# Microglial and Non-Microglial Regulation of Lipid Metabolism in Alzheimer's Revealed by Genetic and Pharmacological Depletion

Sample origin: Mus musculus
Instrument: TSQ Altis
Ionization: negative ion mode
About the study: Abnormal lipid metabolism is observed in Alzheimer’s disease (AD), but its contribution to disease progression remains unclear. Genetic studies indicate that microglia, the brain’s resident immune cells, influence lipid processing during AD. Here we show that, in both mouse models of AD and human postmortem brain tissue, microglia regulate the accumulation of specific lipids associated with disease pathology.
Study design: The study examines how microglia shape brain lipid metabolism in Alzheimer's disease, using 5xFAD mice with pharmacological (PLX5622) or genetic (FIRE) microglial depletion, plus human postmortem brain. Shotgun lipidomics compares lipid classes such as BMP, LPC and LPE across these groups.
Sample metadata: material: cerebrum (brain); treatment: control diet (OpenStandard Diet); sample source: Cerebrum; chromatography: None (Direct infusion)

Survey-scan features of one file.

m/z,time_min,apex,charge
806.6,0.49,8.3e4,-
796.4,0.49,7.7e4,-
762.7,0.49,7.3e4,-
610.3,0.49,7.2e4,-
612.9,0.49,6.9e4,-
710.3,0.49,6.6e4,-
684.9,0.49,6.5e4,-
721.1,0.49,6.4e4,-
842.1,0.49,6.2e4,-
911.4,0.49,6.0e4,-
648.6,0.49,5.9e4,-
614.0,0.49,5.9e4,-
606.8,0.49,5.6e4,-
756.5,0.49,5.4e4,-
722.1,0.49,5.2e4,-
988.9,0.49,4.9e4,-
675.9,0.49,4.9e4,-
645.0,0.49,4.8e4,1
765.6,0.49,4.5e4,-
652.6,0.49,3.8e4,-
834.5,0.51,3.5e5,-
794.4,0.51,1.2e5,-
751.5,0.51,8.5e4,-
711.1,0.51,8.5e4,-
631.3,0.51,8.1e4,-
822.5,0.51,7.5e4,1
714.7,0.51,7.4e4,-
634.1,0.51,7.2e4,-
862.4,0.51,7.2e4,-
748.6,0.51,6.2e4,-
828.5,0.51,6.1e4,1
868.2,0.51,6.0e4,-
821.7,0.51,5.6e4,-
671.8,0.51,5.6e4,-
860.7,0.51,5.5e4,-
746.2,0.51,5.4e4,-
908.0,0.51,5.4e4,-
993.4,0.51,5.3e4,-
674.7,0.51,5.2e4,-
945.0,0.51,5.2e4,-
831.0,0.51,5.1e4,-
673.9,0.51,5.0e4,-
785.1,0.51,4.8e4,-
950.2,0.51,4.8e4,-
986.0,0.51,4.7e4,-
941.1,0.51,4.5e4,-
859.8,0.51,4.4e4,-
753.8,0.51,4.2e4,-
981.7,0.51,4.0e4,-
984.4,0.51,3.7e4,-
983.8,0.51,3.7e4,-
948.5,0.51,3.6e4,-
991.0,0.51,3.0e4,-
788.4,0.52,1.3e5,1
745.5,0.52,9.0e4,-
709.4,0.52,8.8e4,-
789.8,0.52,8.0e4,-
618.8,0.52,7.5e4,-
944.8,0.52,6.7e4,-
786.5,0.52,6.4e4,-
780.2,0.52,6.0e4,-
785.6,0.52,5.9e4,-
787.3,0.52,5.9e4,-
628.5,0.52,5.8e4,-
827.7,0.52,5.8e4,1
704.9,0.52,5.8e4,-
864.6,0.52,5.7e4,-
821.2,0.52,5.6e4,-
662.5,0.52,5.5e4,-
707.0,0.52,5.4e4,-
706.1,0.52,5.3e4,-
867.5,0.52,5.3e4,-
669.9,0.52,5.3e4,-
901.5,0.52,5.3e4,-
903.8,0.52,5.2e4,1
621.3,0.52,5.1e4,-
661.5,0.52,4.8e4,-
868.7,0.52,4.7e4,-
826.7,0.52,4.3e4,-
941.8,0.52,4.3e4,-
952.9,0.52,4.0e4,-
949.2,0.52,3.9e4,-
944.0,0.52,3.2e4,-
836.7,0.53,1.1e5,-
791.4,0.53,9.5e4,-
797.2,0.53,9.1e4,1
749.9,0.53,7.5e4,-
832.5,0.53,7.2e4,-
625.5,0.53,7.0e4,1
715.8,0.53,6.7e4,-
627.9,0.53,6.1e4,-
756.0,0.53,6.0e4,1
668.1,0.53,5.6e4,-
881.6,0.53,5.6e4,-
866.9,0.53,5.4e4,-
957.4,0.53,4.9e4,-
872.0,0.53,4.0e4,-
967.6,0.53,3.5e4,1
922.6,0.53,3.5e4,-
870.0,0.53,3.0e4,-
686.5,0.55,1.2e5,-
687.4,0.55,9.4e4,1
770.6,0.55,8.4e4,-
603.4,0.55,7.9e4,1
647.1,0.55,7.8e4,-
640.9,0.55,7.2e4,-
651.2,0.55,7.2e4,-
607.9,0.55,7.0e4,-
684.2,0.55,5.9e4,-
912.1,0.55,5.9e4,-
910.0,0.55,5.7e4,1
601.4,0.55,5.7e4,-
611.9,0.55,5.6e4,-
644.3,0.55,5.6e4,-
772.2,0.55,5.4e4,-
685.3,0.55,5.3e4,-
685.9,0.55,5.3e4,-
648.9,0.55,5.2e4,-
738.3,0.55,5.1e4,-
906.2,0.55,4.3e4,-
735.9,0.55,4.0e4,-
734.6,0.55,3.9e4,-
955.5,0.55,3.5e4,-
825.6,0.55,3.1e4,-
854.9,0.56,7.9e4,-
694.5,0.56,7.5e4,-
634.5,0.56,5.8e4,-
902.4,0.56,5.3e4,-
801.4,0.56,5.2e4,1
849.9,0.56,5.2e4,-
735.0,0.56,5.2e4,-
801.0,0.56,5.1e4,-
986.7,0.56,5.0e4,-
733.7,0.56,5.0e4,-
803.3,0.56,4.7e4,-
799.7,0.56,4.6e4,-
671.0,0.56,4.5e4,-
942.8,0.56,4.5e4,-
897.4,0.56,4.5e4,1
938.5,0.56,4.5e4,1
947.5,0.56,4.5e4,-
803.8,0.56,4.3e4,-
982.2,0.56,4.3e4,-
856.9,0.56,4.1e4,-
681.3,0.56,3.8e4,-
765.2,0.56,3.5e4,-
896.3,0.56,3.3e4,-
981.3,0.56,3.3e4,-
893.3,0.56,3.0e4,-
795.5,0.57,8.4e4,-
693.6,0.57,7.9e4,-
744.6,0.57,7.5e4,-
748.2,0.57,6.8e4,-
641.9,0.57,6.8e4,-
992.8,0.57,6.1e4,-
850.6,0.57,5.9e4,-
848.7,0.57,5.9e4,1
636.0,0.57,5.0e4,-
742.9,0.57,5.0e4,-
805.9,0.57,4.9e4,-
996.3,0.57,4.9e4,-
847.4,0.57,4.6e4,-
632.6,0.57,4.5e4,-
802.9,0.57,4.5e4,-
696.5,0.57,4.2e4,-
854.4,0.57,4.2e4,-
945.5,0.57,3.9e4,-
853.7,0.57,3.8e4,-
999.0,0.57,3.5e4,-
844.7,0.57,3.2e4,-
905.2,0.57,3.1e4,-
885.5,0.59,1.4e5,1
692.7,0.59,8.8e4,-
792.4,0.59,7.9e4,-
639.4,0.59,7.3e4,-
786.6,0.59,7.1e4,-
645.9,0.59,6.6e4,-
881.6,0.59,6.6e4,-
642.9,0.59,6.5e4,-
645.0,0.59,5.7e4,-
700.0,0.59,5.7e4,-
837.4,0.59,5.6e4,-
736.8,0.59,5.4e4,-
698.5,0.59,5.4e4,-
690.3,0.59,5.0e4,-
990.0,0.59,4.9e4,-
635.5,0.59,4.8e4,-
989.1,0.59,4.8e4,-
985.5,0.59,4.5e4,-
700.8,0.59,4.3e4,-
695.2,0.59,4.3e4,-
878.3,0.59,3.9e4,-
942.2,0.59,3.9e4,-
883.6,0.59,3.8e4,-
690.9,0.59,3.7e4,-
932.5,0.59,3.6e4,-
884.5,0.59,3.6e4,-
684.8,0.59,3.5e4,-
934.0,0.59,3.5e4,-
750.5,0.60,7.0e4,-
701.3,0.60,6.3e4,-
638.2,0.60,6.0e4,-
697.2,0.60,4.9e4,-
960.7,0.60,4.9e4,-
636.7,0.60,4.7e4,-
865.6,0.60,4.6e4,1
752.2,0.60,4.1e4,-
754.2,0.60,4.1e4,-
755.6,0.60,4.0e4,-
963.8,0.60,3.9e4,1
753.3,0.60,3.8e4,-
637.4,0.60,3.7e4,-
807.4,0.60,3.4e4,-
962.1,0.60,3.1e4,-
959.3,0.60,3.1e4,-
608.9,0.61,9.6e4,1
620.0,0.61,8.3e4,1
614.5,0.61,6.9e4,-
721.3,0.61,6.0e4,-
668.7,0.61,5.6e4,-
839.3,0.61,5.3e4,-
906.6,0.61,5.1e4,-
959.9,0.61,5.0e4,-
786.1,0.61,5.0e4,-
774.0,0.61,4.8e4,-
654.5,0.61,3.4e4,-
962.7,0.61,3.1e4,-
834.5,0.63,2.9e5,1
646.4,0.63,9.1e4,-
777.1,0.63,7.8e4,-
832.8,0.63,6.8e4,1
727.4,0.63,6.7e4,-
840.4,0.63,6.4e4,1
725.7,0.63,6.3e4,-
775.7,0.63,6.2e4,-
643.3,0.63,6.0e4,-
773.5,0.63,5.9e4,-
832.0,0.63,5.8e4,-
772.6,0.63,5.6e4,-
619.3,0.63,5.6e4,-
774.9,0.63,5.5e4,-
642.4,0.63,5.3e4,-
644.4,0.63,5.2e4,-
639.9,0.63,5.2e4,-
641.6,0.63,5.0e4,-
722.7,0.63,5.0e4,-
720.0,0.63,4.9e4,-
607.9,0.63,4.9e4,-
721.9,0.63,4.7e4,-
720.6,0.63,4.5e4,-
914.9,0.63,4.5e4,1
729.7,0.63,4.3e4,-
708.0,0.63,4.2e4,-
771.8,0.63,3.6e4,-
606.0,0.63,3.4e4,-
713.0,0.63,3.3e4,-
762.9,0.63,3.1e4,-
724.9,0.64,8.0e4,-
936.4,0.64,7.2e4,-
830.1,0.64,6.4e4,-
724.3,0.64,6.3e4,-
728.7,0.64,5.4e4,-
648.9,0.64,4.8e4,-
711.9,0.64,4.5e4,-
615.0,0.64,4.2e4,-
608.3,0.64,4.2e4,-
709.8,0.64,4.2e4,-
784.9,0.64,4.2e4,-
633.4,0.64,4.0e4,-
798.7,0.64,3.6e4,-
761.3,0.64,3.4e4,-
763.8,0.64,3.2e4,-
618.8,0.65,7.7e4,-
622.9,0.65,5.6e4,-
617.6,0.65,5.6e4,1
624.8,0.65,4.9e4,-
768.3,0.65,4.6e4,-
946.0,0.65,4.5e4,-
742.9,0.65,4.0e4,-
939.9,0.65,3.8e4,1
757.4,0.65,3.3e4,1
801.0,0.65,3.3e4,-
852.9,0.65,3.2e4,-
810.1,0.65,3.2e4,-
714.0,0.65,3.0e4,-
678.4,0.67,1.6e5,-
673.9,0.67,7.2e4,-
601.8,0.67,6.8e4,-
839.8,0.67,6.6e4,-
767.6,0.67,5.4e4,-
673.0,0.67,4.5e4,-
770.6,0.67,4.1e4,-
681.2,0.67,4.0e4,-
776.4,0.68,9.5e4,-
784.1,0.68,5.7e4,-
778.3,0.68,5.6e4,-
782.5,0.68,4.8e4,-
727.0,0.68,4.7e4,-
749.6,0.68,4.4e4,-
751.1,0.68,3.8e4,-
887.2,0.68,3.7e4,-
783.1,0.68,3.7e4,-
748.7,0.68,3.7e4,-
651.1,0.68,3.5e4,-
630.4,0.68,3.0e4,-
697.9,0.69,6.3e4,-
704.7,0.69,5.9e4,-
702.6,0.69,5.7e4,-
701.9,0.69,5.5e4,1
700.6,0.69,5.5e4,-
705.3,0.69,4.8e4,1
997.5,0.69,4.1e4,1
666.3,0.69,4.1e4,-
656.0,0.69,4.1e4,-
646.9,0.69,3.9e4,-
664.0,0.69,3.8e4,-
886.3,0.69,3.7e4,-
999.6,0.69,3.7e4,-
842.3,0.69,3.2e4,1
973.7,0.69,3.2e4,-
602.9,0.71,1.2e5,1
601.1,0.71,6.6e4,-
718.0,0.71,3.8e4,-
616.9,0.72,5.1e4,-
704.1,0.72,5.0e4,-
769.0,0.72,4.6e4,1
659.3,0.72,4.3e4,-
676.3,0.72,3.7e4,-
934.9,0.72,3.5e4,-
657.1,0.72,3.2e4,-
841.5,0.72,3.1e4,-
790.5,0.74,4.9e4,-
629.8,0.74,4.0e4,-
658.0,0.74,3.3e4,-
763.2,0.74,3.1e4,-
648.0,0.75,5.1e4,-
778.5,0.75,4.5e4,-
673.8,0.75,3.2e4,-
710.9,0.76,4.6e4,-
731.0,0.76,4.3e4,-
747.4,0.76,3.8e4,-
721.0,0.76,3.4e4,-
699.1,0.76,3.3e4,-
886.7,0.76,3.3e4,-
689.0,0.76,3.2e4,-
942.3,0.78,4.6e4,1
786.9,0.78,3.3e4,-
915.4,0.78,3.1e4,-
762.1,0.79,4.0e4,-
601.5,0.79,3.9e4,-
738.7,0.79,3.5e4,-
655.4,0.79,3.3e4,-
853.1,0.79,3.3e4,-
890.8,0.80,4.2e4,-
809.5,0.80,3.1e4,-
828.0,0.82,3.4e4,-
746.3,0.82,3.3e4,-
703.5,0.82,3.0e4,-
604.4,0.83,3.7e4,-
822.4,0.83,3.3e4,-
752.7,0.83,3.2e4,-
763.6,0.83,3.2e4,-
724.0,0.83,3.0e4,-
652.0,0.84,4.0e4,-
603.4,0.84,3.9e4,-
677.6,0.84,3.6e4,-
789.8,0.84,3.0e4,-
867.6,0.86,3.1e4,-
661.1,0.87,3.1e4,-
756.0,0.87,3.1e4,-
678.6,0.88,6.0e4,-
640.1,0.88,3.1e4,-
765.3,0.88,3.0e4,-
858.6,0.88,3.0e4,-
730.7,0.90,3.9e4,-
613.6,0.91,3.7e4,-
672.2,0.91,3.4e4,-
891.4,0.91,3.4e4,-
686.7,0.91,3.3e4,-
696.8,0.94,3.2e4,-
